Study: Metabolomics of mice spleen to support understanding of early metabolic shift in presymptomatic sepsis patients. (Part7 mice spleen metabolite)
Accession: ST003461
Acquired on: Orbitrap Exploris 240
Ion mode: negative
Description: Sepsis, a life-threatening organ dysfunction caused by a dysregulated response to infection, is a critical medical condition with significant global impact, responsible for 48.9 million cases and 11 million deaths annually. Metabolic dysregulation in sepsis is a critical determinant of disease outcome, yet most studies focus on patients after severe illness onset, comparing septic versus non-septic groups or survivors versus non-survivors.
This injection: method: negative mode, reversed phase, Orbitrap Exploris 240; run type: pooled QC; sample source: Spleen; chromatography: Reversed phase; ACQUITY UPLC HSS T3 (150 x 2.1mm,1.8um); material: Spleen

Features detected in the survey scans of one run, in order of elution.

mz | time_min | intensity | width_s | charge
494.790 | 0.08 | 1.4e5 | 5 | 1
100.933 | 0.08 | 1.3e5 | 6 | -
552.723 | 0.08 | 1.2e5 | 10 | -
511.793 | 0.08 | 1.0e5 | 6 | -
453.787 | 0.08 | 8.2e4 | 7 | -
466.794 | 0.08 | 6.1e4 | 5 | -
146.946 | 0.08 | 5.4e4 | 8 | -
218.868 | 0.10 | 5.5e4 | 9 | -
100.953 | 0.11 | 1.6e5 | 9 | -
116.929 | 0.11 | 7.2e4 | 6 | -
262.858 | 0.12 | 3.5e5 | 9 | -
280.869 | 0.12 | 2.6e5 | 9 | 1
298.835 | 0.12 | 2.5e5 | 11 | 1
264.874 | 0.12 | 1.8e5 | 9 | -
306.869 | 0.12 | 1.2e5 | 9 | -
411.787 | 0.12 | 1.1e5 | 15 | 1
283.867 | 0.12 | 9.2e4 | 13 | -
267.872 | 0.13 | 3.6e5 | 15 | -
408.789 | 0.13 | 2.4e5 | 9 | 1
311.862 | 0.14 | 4.9e5 | 16 | -
98.907 | 0.14 | 3.9e5 | 7 | -
252.830 | 0.14 | 1.8e5 | 12 | -
303.830 | 0.15 | 7.0e4 | 16 | -
301.833 | 0.16 | 2.1e5 | 20 | -
257.844 | 0.17 | 9.6e4 | 17 | -
330.887 | 0.21 | 1.1e5 | 17 | -
332.827 | 0.21 | 9.8e4 | 14 | -
100.904 | 0.21 | 9.5e4 | 23 | -
298.865 | 0.21 | 8.4e4 | 16 | -
102.902 | 0.22 | 8.3e4 | 22 | -
270.870 | 0.23 | 6.2e4 | 13 | -
100.905 | 0.24 | 1.7e5 | 22 | -
121.913 | 0.25 | 9.4e4 | 28 | -
314.860 | 0.25 | 8.4e4 | 15 | -
184.957 | 0.25 | 7.8e4 | 21 | -
347.864 | 0.29 | 7.7e4 | 19 | -
346.866 | 0.31 | 8.1e4 | 39 | -
419.795 | 0.32 | 6.6e4 | 21 | -
172.937 | 0.32 | 5.4e4 | 35 | -
232.764 | 0.34 | 1.1e5 | 36 | -
234.761 | 0.36 | 8.0e4 | 35 | -
418.797 | 0.38 | 6.6e4 | 39 | -
230.766 | 0.38 | 6.1e4 | 35 | -
159.887 | 0.46 | 6.7e4 | 40 | -
416.797 | 0.47 | 1.1e5 | 51 | -
98.907 | 0.55 | 2.4e5 | 6 | -
112.986 | 0.56 | 4.4e5 | 9 | -
68.996 | 0.62 | 2.6e5 | 7 | -
463.794 | 0.62 | 7.2e4 | 36 | -
461.795 | 0.69 | 8.5e4 | 34 | 1
348.859 | 0.70 | 1.3e5 | 48 | -
465.787 | 0.70 | 1.1e5 | 42 | -
656.715 | 0.70 | 8.4e4 | 32 | -
315.864 | 0.72 | 5.5e4 | 28 | -
68.996 | 0.74 | 3.3e5 | 7 | -
221.842 | 0.79 | 7.7e4 | 30 | -
217.866 | 0.80 | 3.0e5 | 29 | -
205.840 | 0.80 | 9.7e4 | 22 | -
274.859 | 0.80 | 6.5e4 | 37 | -
215.868 | 0.82 | 4.7e5 | 28 | -
339.838 | 0.83 | 5.4e4 | 30 | -
125.873 | 0.87 | 4.5e5 | 28 | -
127.870 | 0.87 | 2.7e5 | 29 | -
219.845 | 0.87 | 1.1e5 | 29 | -
207.837 | 0.87 | 1.0e5 | 20 | -
187.874 | 0.87 | 6.0e4 | 30 | -
219.863 | 0.87 | 5.6e4 | 23 | -
511.793 | 0.89 | 1.1e5 | 36 | -
453.786 | 0.89 | 6.8e4 | 34 | -
153.913 | 0.90 | 9.5e4 | 32 | -
231.932 | 0.91 | 5.1e5 | 59 | -
344.866 | 0.91 | 4.7e5 | 7 | 1
170.941 | 0.91 | 4.3e5 | 7 | -
136.863 | 0.91 | 4.1e5 | 50 | -
239.903 | 0.91 | 3.8e5 | 8 | -
229.874 | 0.91 | 2.8e5 | 27 | -
154.947 | 0.91 | 2.5e5 | 7 | -
138.907 | 0.91 | 2.5e5 | 7 | -
163.941 | 0.91 | 2.4e5 | 18 | -
182.897 | 0.91 | 2.0e5 | 7 | -
196.941 | 0.91 | 1.8e5 | 7 | -
308.864 | 0.91 | 1.8e5 | 7 | 1
92.920 | 0.91 | 1.7e5 | 6 | -
163.929 | 0.91 | 1.5e5 | 6 | -
153.900 | 0.91 | 1.4e5 | 7 | -
197.940 | 0.91 | 1.4e5 | 7 | -
190.888 | 0.91 | 1.4e5 | 25 | -
257.914 | 0.91 | 1.4e5 | 16 | -
258.916 | 0.91 | 1.3e5 | 5 | -
143.935 | 0.91 | 1.3e5 | 10 | -
197.890 | 0.91 | 1.3e5 | 7 | -
152.978 | 0.91 | 1.3e5 | 5 | -
349.868 | 0.91 | 1.3e5 | 30 | 1
123.902 | 0.91 | 1.2e5 | 23 | -
200.933 | 0.91 | 1.1e5 | 7 | -
494.790 | 0.91 | 1.0e5 | 37 | 1
188.888 | 0.91 | 1.0e5 | 9 | -
199.936 | 0.91 | 1.0e5 | 7 | -
212.882 | 0.91 | 9.1e4 | 36 | -
335.862 | 0.91 | 9.0e4 | 6 | -
342.871 | 0.91 | 7.9e4 | 7 | -
203.906 | 0.91 | 7.4e4 | 7 | -
238.858 | 0.91 | 7.4e4 | 7 | -
270.866 | 0.91 | 7.3e4 | 7 | -
343.870 | 0.91 | 7.3e4 | 7 | -
285.909 | 0.91 | 7.2e4 | 9 | -
159.916 | 0.91 | 6.9e4 | 7 | -
133.907 | 0.91 | 6.8e4 | 23 | -
138.860 | 0.91 | 6.8e4 | 50 | -
262.858 | 0.91 | 6.6e4 | 7 | -
252.830 | 0.91 | 6.4e4 | 7 | -
208.977 | 0.91 | 5.9e4 | 7 | -
189.889 | 0.91 | 5.9e4 | 11 | -
117.936 | 0.91 | 5.8e4 | 10 | -
169.945 | 0.91 | 5.7e4 | 7 | -
126.881 | 0.92 | 5.3e5 | 7 | 1
68.996 | 0.92 | 4.7e5 | 3 | -
160.842 | 0.92 | 4.5e5 | 7 | -
162.839 | 0.92 | 4.4e5 | 7 | -
172.868 | 0.92 | 3.1e5 | 7 | -
334.838 | 0.92 | 2.0e5 | 35 | 1
164.836 | 0.92 | 1.6e5 | 7 | -
207.919 | 0.92 | 1.4e5 | 6 | -
248.887 | 0.92 | 1.3e5 | 6 | -
210.884 | 0.92 | 1.2e5 | 12 | -
189.858 | 0.92 | 1.1e5 | 7 | -
183.848 | 0.92 | 1.1e5 | 7 | -
193.877 | 0.92 | 1.1e5 | 7 | -
149.887 | 0.92 | 1.1e5 | 7 | -
231.871 | 0.92 | 1.0e5 | 26 | -
215.926 | 0.92 | 8.3e4 | 7 | -
142.947 | 0.92 | 7.9e4 | 6 | -
223.902 | 0.92 | 6.5e4 | 28 | -
188.908 | 0.92 | 5.8e4 | 7 | -
174.865 | 0.92 | 5.6e4 | 7 | -
130.875 | 0.92 | 5.6e4 | 7 | -
197.902 | 0.94 | 3.6e5 | 29 | -
187.861 | 0.94 | 1.4e5 | 7 | -
199.899 | 0.94 | 1.2e5 | 30 | -
185.845 | 0.94 | 7.6e4 | 7 | -
233.931 | 0.95 | 1.3e5 | 30 | -
157.872 | 0.96 | 5.1e5 | 46 | -
162.983 | 0.96 | 1.6e5 | 7 | -
150.983 | 0.96 | 1.5e5 | 6 | -
159.869 | 0.96 | 1.4e5 | 10 | -
184.890 | 0.96 | 9.0e4 | 12 | -
178.880 | 0.96 | 7.5e4 | 48 | -
136.984 | 0.96 | 5.9e4 | 7 | -
246.965 | 0.97 | 7.7e4 | 7 | -
597.151 | 0.99 | 9.7e4 | 3 | -
294.880 | 1.01 | 3.6e5 | 5 | 1
402.917 | 1.01 | 3.5e5 | 3 | 1
131.984 | 1.01 | 3.4e5 | 3 | -
386.939 | 1.01 | 2.7e5 | 2 | -
320.886 | 1.01 | 2.7e5 | 3 | 1
418.891 | 1.01 | 2.4e5 | 3 | 1
312.903 | 1.01 | 2.4e5 | 2 | -
434.867 | 1.01 | 1.8e5 | 3 | 1
314.900 | 1.01 | 1.7e5 | 2 | -
179.936 | 1.01 | 1.6e5 | 33 | -
101.941 | 1.01 | 1.5e5 | 14 | -
260.919 | 1.01 | 1.4e5 | 3 | -
178.949 | 1.01 | 1.4e5 | 3 | -
289.949 | 1.01 | 1.3e5 | 3 | -
516.897 | 1.01 | 1.2e5 | 2 | -
276.914 | 1.01 | 1.2e5 | 4 | -
275.906 | 1.01 | 1.2e5 | 4 | -
387.940 | 1.01 | 1.2e5 | 2 | -
388.937 | 1.01 | 1.1e5 | 2 | -
532.873 | 1.01 | 1.1e5 | 2 | -
317.886 | 1.01 | 1.1e5 | 4 | 1
548.848 | 1.01 | 9.9e4 | 3 | -
340.946 | 1.01 | 9.7e4 | 3 | 1
316.899 | 1.01 | 9.5e4 | 2 | -
244.964 | 1.01 | 9.1e4 | 2 | -
307.907 | 1.01 | 8.9e4 | 3 | -
273.193 | 1.01 | 8.6e4 | 3 | -
102.989 | 1.01 | 8.4e4 | 3 | -
303.913 | 1.01 | 7.7e4 | 5 | -
274.879 | 1.01 | 7.6e4 | 3 | -
276.876 | 1.01 | 7.4e4 | 3 | -
302.914 | 1.01 | 7.3e4 | 3 | -
312.917 | 1.01 | 7.2e4 | 3 | -
284.908 | 1.01 | 6.2e4 | 2 | -
327.877 | 1.01 | 5.4e4 | 3 | -
304.871 | 1.02 | 3.0e5 | 3 | 1
302.874 | 1.02 | 2.7e5 | 3 | -
136.872 | 1.02 | 1.9e5 | 4 | -
144.904 | 1.02 | 9.5e4 | 3 | -
110.943 | 1.02 | 8.7e4 | 3 | -
154.933 | 1.02 | 8.4e4 | 3 | -
325.880 | 1.02 | 8.2e4 | 3 | -
100.914 | 1.02 | 7.9e4 | 4 | -
566.625 | 1.02 | 6.0e4 | 3 | -
112.940 | 1.02 | 5.5e4 | 3 | -
170.833 | 1.04 | 2.1e5 | 3 | -
134.875 | 1.04 | 1.5e5 | 4 | -
168.836 | 1.04 | 1.2e5 | 3 | -
172.830 | 1.04 | 1.2e5 | 3 | -
180.862 | 1.04 | 7.0e4 | 4 | -
178.865 | 1.04 | 6.7e4 | 4 | -
138.869 | 1.04 | 6.7e4 | 3 | -
450.840 | 1.04 | 5.9e4 | 4 | -
625.187 | 1.05 | 3.3e5 | 3 | -
162.839 | 1.05 | 1.1e5 | 2 | -
160.842 | 1.05 | 1.0e5 | 2 | -
226.966 | 1.06 | 1.4e5 | 3 | -
282.157 | 1.06 | 8.0e4 | 4 | -
178.880 | 1.07 | 5.0e5 | 2 | -
123.911 | 1.07 | 6.4e4 | 3 | -
323.146 | 1.07 | 6.1e4 | 3 | -
130.958 | 1.08 | 4.3e5 | 2 | -
248.918 | 1.08 | 2.0e5 | 2 | -
327.010 | 1.08 | 1.9e5 | 3 | -
121.913 | 1.08 | 1.5e5 | 2 | -
258.916 | 1.08 | 1.2e5 | 3 | -
192.929 | 1.08 | 5.8e4 | 3 | -
342.984 | 1.09 | 3.3e5 | 3 | -
176.936 | 1.09 | 2.5e5 | 3 | -
194.946 | 1.09 | 1.9e5 | 3 | -
214.892 | 1.09 | 1.7e5 | 3 | -
196.894 | 1.09 | 1.2e5 | 5 | -
146.946 | 1.09 | 1.0e5 | 2 | -
98.974 | 1.09 | 9.9e4 | 3 | -
394.956 | 1.09 | 7.9e4 | 3 | -
202.120 | 1.10 | 5.1e5 | 3 | -
258.039 | 1.10 | 3.5e5 | 4 | -
237.989 | 1.10 | 1.8e5 | 3 | -
273.038 | 1.10 | 1.5e5 | 3 | -
229.012 | 1.11 | 4.0e5 | 4 | -
170.833 | 1.11 | 3.2e5 | 2 | -
289.033 | 1.11 | 2.9e5 | 3 | -
239.017 | 1.11 | 2.1e5 | 3 | -
229.908 | 1.11 | 1.5e5 | 2 | -
356.999 | 1.11 | 1.1e5 | 3 | -
301.199 | 1.11 | 8.7e4 | 3 | -
168.991 | 1.11 | 7.1e4 | 5 | -
179.056 | 1.13 | 5.2e5 | 3 | -
163.847 | 1.13 | 3.0e5 | 3 | -
115.004 | 1.13 | 2.9e5 | 4 | -
161.850 | 1.13 | 2.9e5 | 2 | -
114.020 | 1.13 | 2.4e5 | 3 | -
125.873 | 1.13 | 2.4e5 | 3 | -
171.006 | 1.13 | 2.1e5 | 3 | -
209.834 | 1.13 | 1.8e5 | 3 | -
221.984 | 1.13 | 1.6e5 | 3 | -
295.001 | 1.13 | 1.4e5 | 2 | -
201.071 | 1.13 | 1.4e5 | 3 | -
191.995 | 1.13 | 1.3e5 | 3 | -
199.937 | 1.13 | 1.3e5 | 5 | -
244.963 | 1.13 | 1.2e5 | 3 | -
203.074 | 1.13 | 1.0e5 | 3 | -
138.860 | 1.13 | 9.7e4 | 7 | -
72.009 | 1.13 | 8.6e4 | 2 | -
499.052 | 1.14 | 4.9e5 | 2 | -
113.036 | 1.14 | 3.6e5 | 3 | -
384.037 | 1.14 | 3.2e5 | 3 | -
87.009 | 1.14 | 2.9e5 | 5 | -
193.035 | 1.14 | 2.7e5 | 5 | -
111.009 | 1.14 | 2.7e5 | 4 | -
271.827 | 1.14 | 2.6e5 | 2 | -
79.957 | 1.14 | 2.4e5 | 3 | -
269.938 | 1.14 | 2.1e5 | 3 | -
273.824 | 1.14 | 2.0e5 | 2 | -
235.850 | 1.14 | 1.8e5 | 2 | -
254.034 | 1.14 | 1.7e5 | 3 | -
209.030 | 1.14 | 1.7e5 | 4 | -
218.035 | 1.14 | 1.5e5 | 4 | -
125.005 | 1.14 | 1.3e5 | 3 | -
537.008 | 1.14 | 1.2e5 | 2 | -
71.014 | 1.14 | 9.8e4 | 3 | -
99.009 | 1.14 | 8.7e4 | 5 | -
246.146 | 1.15 | 4.7e5 | 4 | -
273.157 | 1.15 | 4.3e5 | 3 | -
260.125 | 1.15 | 4.3e5 | 5 | -
432.088 | 1.15 | 3.2e5 | 3 | -
242.115 | 1.15 | 2.4e5 | 3 | -
178.815 | 1.15 | 2.3e5 | 2 | -
180.813 | 1.15 | 1.4e5 | 2 | -
223.932 | 1.15 | 9.2e4 | 3 | -
267.072 | 1.15 | 8.5e4 | 3 | -
348.947 | 1.15 | 6.8e4 | 3 | -
215.869 | 1.15 | 6.2e4 | 5 | -
85.030 | 1.15 | 6.1e4 | 4 | -
143.952 | 1.16 | 5.1e5 | 8 | -
175.942 | 1.16 | 4.4e5 | 8 | -
189.940 | 1.16 | 3.4e5 | 6 | -
141.936 | 1.16 | 3.3e5 | 8 | -
221.926 | 1.16 | 2.7e5 | 3 | -
129.936 | 1.16 | 2.4e5 | 6 | -
142.944 | 1.16 | 1.8e5 | 8 | -
300.049 | 1.16 | 1.3e5 | 4 | -
272.958 | 1.16 | 1.2e5 | 3 | -
310.941 | 1.16 | 1.0e5 | 4 | -
223.923 | 1.16 | 7.9e4 | 3 | -
239.034 | 1.16 | 6.9e4 | 3 | -
100.934 | 1.16 | 6.7e4 | 6 | -
233.930 | 1.17 | 3.8e5 | 7 | -
186.934 | 1.17 | 3.2e5 | 8 | -
343.093 | 1.17 | 2.3e5 | 3 | -
366.109 | 1.17 | 2.2e5 | 3 | -
181.029 | 1.17 | 1.8e5 | 3 | -
96.960 | 1.17 | 1.6e5 | 8 | -
221.903 | 1.17 | 1.5e5 | 5 | -
177.913 | 1.17 | 1.2e5 | 5 | -
299.919 | 1.17 | 8.3e4 | 3 | -
108.013 | 1.17 | 7.7e4 | 3 | -
85.947 | 1.17 | 7.3e4 | 7 | -
168.981 | 1.17 | 6.9e4 | 3 | -
170.871 | 1.17 | 6.7e4 | 5 | -
339.838 | 1.17 | 6.7e4 | 3 | -
158.931 | 1.17 | 6.6e4 | 8 | -
200.068 | 1.17 | 5.9e4 | 4 | -
166.018 | 1.18 | 3.0e5 | 3 | -
245.089 | 1.18 | 1.7e5 | 3 | -
211.084 | 1.18 | 1.5e5 | 3 | -
238.051 | 1.18 | 1.2e5 | 2 | -
127.051 | 1.19 | 3.6e5 | 3 | -
248.108 | 1.19 | 1.8e5 | 3 | -
103.004 | 1.19 | 1.1e5 | 5 | -
226.039 | 1.19 | 8.8e4 | 2 | -
255.110 | 1.20 | 4.7e5 | 3 | -
258.979 | 1.20 | 4.1e5 | 3 | -
101.072 | 1.20 | 2.7e5 | 3 | -
124.991 | 1.20 | 2.5e5 | 3 | -
355.136 | 1.20 | 2.2e5 | 3 | -
184.073 | 1.20 | 1.9e5 | 2 | -
316.001 | 1.20 | 1.8e5 | 3 | -
113.072 | 1.20 | 1.7e5 | 3 | -
163.025 | 1.20 | 1.5e5 | 4 | -
269.995 | 1.20 | 1.3e5 | 3 | -
217.976 | 1.20 | 1.3e5 | 3 | -
273.030 | 1.20 | 1.2e5 | 3 | -
178.083 | 1.20 | 9.0e4 | 3 | -
282.121 | 1.21 | 2.1e5 | 3 | -
156.078 | 1.21 | 2.1e5 | 3 | -
298.115 | 1.21 | 1.7e5 | 3 | -
174.102 | 1.21 | 9.9e4 | 3 | -
151.077 | 1.22 | 4.4e5 | 3 | -
245.971 | 1.22 | 4.3e5 | 3 | -
286.974 | 1.22 | 4.2e5 | 3 | 1
403.149 | 1.22 | 3.9e5 | 3 | -
353.090 | 1.22 | 2.2e5 | 2 | -
133.014 | 1.22 | 1.6e5 | 8 | -
152.996 | 1.22 | 1.4e5 | 3 | -
154.015 | 1.22 | 1.4e5 | 3 | -
147.043 | 1.22 | 7.7e4 | 2 | -
251.079 | 1.22 | 7.3e4 | 3 | -
143.035 | 1.22 | 7.2e4 | 7 | -
211.001 | 1.22 | 7.2e4 | 2 | -
331.056 | 1.22 | 6.7e4 | 2 | -
323.079 | 1.23 | 3.4e5 | 2 | -
259.105 | 1.23 | 3.3e5 | 5 | -
393.132 | 1.23 | 3.0e5 | 2 | -
347.018 | 1.23 | 2.8e5 | 3 | 1
383.100 | 1.23 | 1.9e5 | 3 | -
366.109 | 1.23 | 1.8e5 | 5 | -
181.072 | 1.23 | 1.3e5 | 5 | -
253.050 | 1.23 | 1.2e5 | 3 | -
268.105 | 1.23 | 1.2e5 | 3 | -
369.122 | 1.23 | 1.1e5 | 3 | -
322.083 | 1.23 | 7.0e4 | 2 | -
346.010 | 1.23 | 6.7e4 | 3 | -
94.981 | 1.23 | 6.7e4 | 3 | -
319.985 | 1.23 | 6.4e4 | 3 | -
201.981 | 1.23 | 5.5e4 | 3 | -
226.801 | 1.24 | 4.5e5 | 3 | -
217.049 | 1.24 | 2.7e5 | 5 | -
235.942 | 1.24 | 2.0e5 | 3 | -
306.969 | 1.24 | 8.9e4 | 2 | -
118.993 | 1.24 | 8.0e4 | 32 | -
219.046 | 1.24 | 7.7e4 | 5 | -
228.799 | 1.24 | 7.4e4 | 3 | -
75.009 | 1.24 | 5.9e4 | 10 | -
260.137 | 1.26 | 4.4e5 | 3 | -
275.054 | 1.26 | 3.5e5 | 3 | -
283.105 | 1.26 | 1.9e5 | 3 | -
239.077 | 1.26 | 1.3e5 | 3 | -
277.051 | 1.26 | 1.2e5 | 2 | -
427.127 | 1.26 | 1.1e5 | 3 | -
288.132 | 1.26 | 9.8e4 | 3 | -
139.985 | 1.26 | 5.7e4 | 3 | -
120.012 | 1.27 | 5.1e5 | 3 | -
397.116 | 1.27 | 3.5e5 | 3 | 1
119.035 | 1.27 | 2.8e5 | 4 | -
71.014 | 1.27 | 1.5e5 | 6 | -
300.076 | 1.27 | 1.5e5 | 2 | -
161.046 | 1.27 | 1.2e5 | 7 | -
415.157 | 1.27 | 1.2e5 | 3 | -
209.909 | 1.27 | 1.0e5 | 3 | -
353.070 | 1.27 | 1.0e5 | 3 | -
385.147 | 1.27 | 8.5e4 | 3 | -
396.120 | 1.27 | 7.3e4 | 3 | -
247.041 | 1.28 | 3.9e5 | 4 | 1
308.099 | 1.28 | 3.9e5 | 3 | 1
230.126 | 1.28 | 3.7e5 | 3 | -
194.103 | 1.28 | 2.7e5 | 3 | -
101.024 | 1.28 | 2.1e5 | 4 | -
287.147 | 1.28 | 1.5e5 | 3 | -
88.040 | 1.28 | 1.2e5 | 3 | -
